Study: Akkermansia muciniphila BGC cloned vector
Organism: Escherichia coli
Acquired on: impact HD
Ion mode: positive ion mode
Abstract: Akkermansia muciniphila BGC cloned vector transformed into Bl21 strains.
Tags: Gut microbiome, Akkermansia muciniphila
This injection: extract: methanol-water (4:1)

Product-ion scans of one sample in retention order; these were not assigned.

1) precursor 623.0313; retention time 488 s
393.972:18 413.978:14 415.976:14 455.988:15 475.998:14 477.990:29 540.005:100 541.009:17 558.019:34 623.033:91

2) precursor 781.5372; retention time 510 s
195.001:5 779.522:25 781.539:100

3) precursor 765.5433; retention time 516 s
198.974:4 380.246:2 706.437:4 707.443:4 763.446:4 763.527:3 765.542:100

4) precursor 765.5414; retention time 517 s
198.974:8 226.951:3 706.439:6 763.450:7 765.542:100

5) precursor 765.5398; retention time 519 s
198.975:13 209.946:5 706.432:5 763.452:14 765.543:100

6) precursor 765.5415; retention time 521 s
198.974:15 706.455:11 763.455:21 763.523:11 765.541:100

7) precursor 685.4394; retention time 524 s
120.969:5 142.949:2 164.009:6 521.455:5 522.461:2 543.444:5 544.448:3 547.472:3 641.421:4 685.436:100

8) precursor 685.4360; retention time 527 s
120.967:1 164.008:1 521.460:1 543.440:1 544.444:1 547.474:1 685.436:100

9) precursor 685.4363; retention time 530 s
120.969:2 135.118:2 150.056:2 164.009:5 521.459:4 543.436:2 547.468:2 641.414:3 642.419:2 685.436:100

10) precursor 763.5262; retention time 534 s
101.074:2 198.979:3 589.478:6 763.526:100

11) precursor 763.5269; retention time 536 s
101.074:6 198.976:10 589.487:4 763.524:100

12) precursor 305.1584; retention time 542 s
303.142:11 305.158:100
